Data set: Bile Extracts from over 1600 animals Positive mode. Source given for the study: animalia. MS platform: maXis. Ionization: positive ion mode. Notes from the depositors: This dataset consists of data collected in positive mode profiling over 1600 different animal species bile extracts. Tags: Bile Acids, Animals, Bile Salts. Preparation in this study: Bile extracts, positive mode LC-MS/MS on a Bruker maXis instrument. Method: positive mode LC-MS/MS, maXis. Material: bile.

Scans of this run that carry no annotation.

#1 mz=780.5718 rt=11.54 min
strong (>30%): 644.5908 645.5904
medium (5-30%): 184.0742 226.9505 646.6024 647.5646
weak (<5%): 644.3942 645.4785

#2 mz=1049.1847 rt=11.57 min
strong (>30%): 226.9516 1047.1921 1049.1897
medium (5-30%): 158.9612 294.9376 362.9181 644.5863 1046.9559 1047.0059 1047.1219
weak (<5%): 310.0349 477.0157 489.2513 570.8330

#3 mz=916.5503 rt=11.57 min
strong (>30%): 158.9636 226.9509
medium (5-30%): 294.9352 644.6005 645.6056 848.6893
weak (<5%): 132.9889 162.0329 228.9598 644.5189 645.0023 850.6861 851.6935 913.1552 913.2177

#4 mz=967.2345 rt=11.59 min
strong (>30%): 226.9544 965.2384
medium (5-30%): 269.9958 294.9211 299.0587 354.8836 644.5562 644.6049 645.4940 964.1884 964.2448

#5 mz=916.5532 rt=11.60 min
strong (>30%): 158.9626 226.9513
medium (5-30%): 294.9468 644.6069 645.5983 848.6397 848.6957 913.2324
weak (<5%): 302.1080 373.2312 848.4487 849.7034 914.1608

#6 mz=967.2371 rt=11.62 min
strong (>30%): 967.2417
medium (5-30%): 965.2442
weak (<5%): 158.9665 177.0215 225.0401 226.9466 262.0797 270.9780 299.0541 356.0656 361.0212 372.1070 963.2189 964.2561

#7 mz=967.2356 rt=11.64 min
strong (>30%): 967.2427
medium (5-30%): 965.2203
weak (<5%): 158.9668 218.9256 226.9503 262.0840 270.9661 271.9778 299.0357 299.0712 304.0142 316.9462 355.0698 492.9560 528.0710 644.6104 764.6169

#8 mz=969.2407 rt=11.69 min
strong (>30%): 967.2523 969.2267
medium (5-30%): 158.9654 226.9541 965.2288 966.2186 966.2603
weak (<5%): 299.0652 310.9160 357.0583 424.0874 430.9341 470.0824 570.0658 940.2557 966.9640

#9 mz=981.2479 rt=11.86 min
strong (>30%): 223.0592 226.9520 355.0656 356.0779 979.1254 979.2229
medium (5-30%): 355.0171 372.0749 374.0715 430.0940 440.9406 538.8966 978.2487

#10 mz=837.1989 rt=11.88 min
strong (>30%): 837.1952
medium (5-30%): 167.0547 225.0410 226.9530 239.0931 299.0600 300.0591 355.0690 356.0695 357.0658
weak (<5%): 149.0413 200.9505 221.0770 240.0974 241.0928 285.0095 287.0088 294.9280 301.0591 302.0617 303.0233 344.9691 358.0726 359.0267 360.0287 361.0257 362.9229 373.0861 375.0795 415.0309 416.0385 417.0190 429.0887 430.0878 430.9120 431.0894

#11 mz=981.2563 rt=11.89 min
strong (>30%): 981.2527
medium (5-30%): 158.9733 226.9462 357.0744 979.1491 979.2380
weak (<5%): 299.0297 355.0517 359.0173 406.9586 409.8838 913.4627 979.0049 979.0834

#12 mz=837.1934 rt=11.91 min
strong (>30%): 837.1924
medium (5-30%): 299.0602 355.0665
weak (<5%): 149.0427 167.0540 168.0566 169.0532 221.0854 222.0804 225.0414 226.0423 226.9508 239.0928 240.0927 241.0902 242.0884 281.0497 285.0103 286.0101 300.0607 301.0568 302.0553 346.9743 356.0670 357.0646 358.0637 359.0305 360.0286 361.0277 373.0767 415.0357 416.0336 417.0367 418.9938 420.9897 504.1000

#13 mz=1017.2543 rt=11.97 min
strong (>30%): 1015.2522 1017.2499
medium (5-30%): 226.9465 270.9839 301.1006
weak (<5%): 158.9619 198.1089 271.3228 336.9137 341.9868 447.9180 810.5996 1014.9677 1015.1163

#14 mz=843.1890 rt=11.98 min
strong (>30%): 839.1951 840.1958 841.1901
medium (5-30%): 839.0433 840.0424 843.1912
weak (<5%): 226.9512 841.0007

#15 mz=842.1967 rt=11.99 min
strong (>30%): 838.1965 839.1953 840.1913
medium (5-30%): 226.9499 842.1923

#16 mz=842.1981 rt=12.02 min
strong (>30%): 838.1993 839.1954 840.1962
medium (5-30%): 226.9512 842.2009

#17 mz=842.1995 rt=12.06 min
strong (>30%): 838.1943 839.1984 840.1964
medium (5-30%): 226.9531 842.1974
weak (<5%): 362.9258 430.9108

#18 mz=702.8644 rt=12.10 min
strong (>30%): 158.9643 226.9501
medium (5-30%): 294.9368
weak (<5%): 226.8819 362.9350

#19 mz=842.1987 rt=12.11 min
strong (>30%): 838.2009 839.1990 840.1963
medium (5-30%): 226.9517 294.9380 362.9225 840.0352 842.1981
weak (<5%): 430.9095 838.0594 839.0121

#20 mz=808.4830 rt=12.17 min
strong (>30%): 184.0735 808.4860
medium (5-30%): 146.9815 158.9646 167.9797 185.0763 185.9831 200.9504 226.9464 301.2046 373.2083 487.2094 552.2446 621.4828 622.4786
weak (<5%): 107.9624 124.9998 164.0068 167.9331 184.0138 313.2704 336.9204 374.2204 415.2162 480.2107 480.2469 481.2483 488.1888 488.2293 527.3455 553.2390 623.4941 627.5311 746.4915 766.4673 806.4848

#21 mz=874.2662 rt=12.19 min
strong (>30%): 226.9524 808.4835 809.4816
medium (5-30%): 146.9762 158.9628 167.9800 184.0719 200.9485 226.9189 227.9490 239.0926 243.9379 294.9335 301.2119 336.9169 355.0606 362.9223 394.8836 404.9094 430.9108 480.2389 498.9057 552.2359 621.4734 622.4813 689.4798 689.5150 693.4888 804.5027 804.5532 805.5872 806.4414 806.5168 807.5059 809.3779 810.5071

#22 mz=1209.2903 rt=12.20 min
strong (>30%): 226.9505 1207.2980 1209.2866
medium (5-30%): 158.9656 362.9028 362.9324 430.9153 498.8970 566.8798 770.8412 804.5314 808.4654 809.4825 1207.1204
weak (<5%): 200.9537 226.8992 294.9067 357.0695 430.8062 532.8272 532.8938 634.8552 666.8336 702.8555 741.4450 798.5098 798.5682 800.5129 801.5281 810.4856 869.4615 872.5447 896.8043 944.4694 969.8455 1207.0577

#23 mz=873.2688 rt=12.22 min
strong (>30%): 226.9512 362.9211 808.4899
medium (5-30%): 146.9759 158.9628 200.9532 294.9469 336.9258 430.9106 498.9032 566.8909 621.4844 622.4824 634.8846 742.4413 745.4772 804.5359 806.4868 809.4860 809.5131 814.5284
weak (<5%): 167.9804 216.9217 227.9533 294.9232 326.8912 430.8388 621.4218 634.8596 689.5125 690.5068 693.4930 702.8486 804.4891 805.5493 809.3982

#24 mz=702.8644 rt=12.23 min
strong (>30%): 226.9506
medium (5-30%): 158.9642 294.9372 362.9250 430.9130
weak (<5%): 227.9570

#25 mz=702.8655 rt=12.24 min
strong (>30%): 226.9514
medium (5-30%): 158.9641 362.9258
weak (<5%): 227.9564 294.9391 430.9040

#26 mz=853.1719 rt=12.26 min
strong (>30%): 184.0716 853.1734
medium (5-30%): 146.9869 158.9617 216.9231 226.9539 378.9148 666.5026 784.4900 785.4774
weak (<5%): 95.0883 185.9957 200.9572 305.1622 310.9281 336.9193 362.9092 362.9326 404.9089 430.9135 446.8985 463.1778 498.8692 544.2527 582.3506 665.5134 666.5825 667.4958 782.5360 784.3833 786.4874 793.4854 808.4842 809.4675 849.6019 850.5703

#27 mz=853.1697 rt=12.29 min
strong (>30%): 184.0709 853.1683
medium (5-30%): 146.9796 185.0742 200.9525 226.9503 306.9019 310.9269 446.8929 463.2239 669.4554 670.4749 784.3762 784.4951 785.4899
weak (<5%): 104.1008 125.0023 158.9629 216.9131 242.8917 270.9612 306.8726 310.8455 310.8990 336.8977 362.9286 378.9156 430.9016 463.1799 514.8828 599.5140 666.4830 666.5164 672.4864 792.1174 794.5048

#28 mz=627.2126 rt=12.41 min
strong (>30%): 301.1396
medium (5-30%): 302.1399 349.0581 624.0321
weak (<5%): 301.0578 350.0621

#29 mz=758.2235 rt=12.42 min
strong (>30%): 167.0551 184.0740 239.0945 299.0617 359.0282
medium (5-30%): 149.0454 225.0418 226.0432 240.0901 281.0521 285.0049 300.0596 301.0576 341.0137 344.9796 355.0679 356.0692 360.0293 361.0263 373.0670 415.0328 416.0329 417.0284 429.0859 503.1040 505.1079
weak (<5%): 168.0519 169.0543 221.0847 223.0659 241.0977 303.0204 357.0728 430.0985 431.0818 504.0809

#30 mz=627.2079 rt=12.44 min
strong (>30%): 301.1401
medium (5-30%): 302.1412 349.0540
weak (<5%): 350.0641 624.0354

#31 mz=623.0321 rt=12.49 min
strong (>30%): 477.9904 540.0057 558.0161 623.0320
medium (5-30%): 125.9920 274.9292 287.9524 289.9456 290.9279 292.9221 301.1378 327.0777 329.9522 331.9526 333.9487 349.9691 351.9644 393.9699 413.9799 415.9747 455.9882 457.9825 475.9928 478.9887 541.0067 559.0159
weak (<5%): 245.9367 248.9714 269.9347 311.9452 349.0640 352.9377 373.9601 391.9799 395.9708 477.9150

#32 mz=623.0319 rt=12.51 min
strong (>30%): 477.9895 540.0066 558.0176 623.0315
medium (5-30%): 269.9379 287.9442 289.9389 301.1401 327.0759 331.9532 351.9558 353.9563 373.9687 393.9680 413.9750 415.9739 455.9854 475.9956 541.0041
weak (<5%): 204.9690 274.9323 290.9248 291.9415 292.9235 309.9502 311.9440 329.9564 333.9556 349.0593 371.9706 391.9798 395.9689 416.9600 457.9828 478.9917

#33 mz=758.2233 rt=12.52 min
strong (>30%): 167.0544 225.0418 239.0940 299.0601 359.0289
medium (5-30%): 149.0431 168.0570 184.0732 221.0859 226.0399 240.0940 281.0494 285.0109 300.0597 301.0580 341.0201 344.9781 355.0689 356.0713 357.0672 360.0285 361.0341 373.0824 415.0381 416.0350 417.0345 429.0872 430.0903 503.1053
weak (<5%): 169.0520 282.0451 303.0217 361.0010 431.0832 504.1042 505.0933

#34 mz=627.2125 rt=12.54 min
strong (>30%): 301.1397
medium (5-30%): 302.1454 349.0559
weak (<5%): 624.0231

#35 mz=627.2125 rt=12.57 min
strong (>30%): 301.1395
medium (5-30%): 302.1460 349.0612
weak (<5%): 350.0615 624.0327

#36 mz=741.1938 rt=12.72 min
strong (>30%): 167.0553 239.0952 299.0614 359.0312
medium (5-30%): 147.0594 149.0434 169.0576 223.0533 225.0392 226.0379 240.0960 281.0245 281.0531 285.0172 287.0022 300.0591 301.0556 301.1471 341.0262 344.9702 345.9754 355.0736 360.0325 361.0322 415.0296 416.0392 417.0249
weak (<5%): 168.0502 207.0338 241.0912 286.0125 346.9704 356.0588 358.9143 429.0822 431.0954

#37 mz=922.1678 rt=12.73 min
strong (>30%): 301.1411
medium (5-30%): 302.1432
weak (<5%): 319.1468

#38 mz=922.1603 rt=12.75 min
strong (>30%): 301.1393
medium (5-30%): 302.1459 644.0171

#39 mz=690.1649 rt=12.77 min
strong (>30%): 167.0548 225.0453 239.0943 359.0328 360.0232 361.0278 362.0284 690.1618
medium (5-30%): 169.0512 226.0451 227.0234 227.0446 228.0487 240.0785 240.0999 241.0868 285.0208 287.0139 297.0521 299.0648 300.0638 301.0640 301.1378 315.0744 355.0661 356.0725 357.0636 358.0803 359.9930 363.0205 375.0817 421.9782 430.0851 431.0595 431.0900 432.0841

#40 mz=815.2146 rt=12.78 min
strong (>30%): 167.0559 239.0925 299.0625 355.0704 356.0704 357.0705 359.0306
medium (5-30%): 149.0382 167.0281 221.0845 223.0661 225.0409 226.0382 227.0477 240.0882 241.0905 281.0542 284.9545 285.0101 286.0132 297.0623 300.0538 301.0647 302.0640 303.0259 344.9763 346.9812 360.0279 361.0339 373.0824 375.0854 400.9753 415.0399 416.0272 418.9991 429.0825
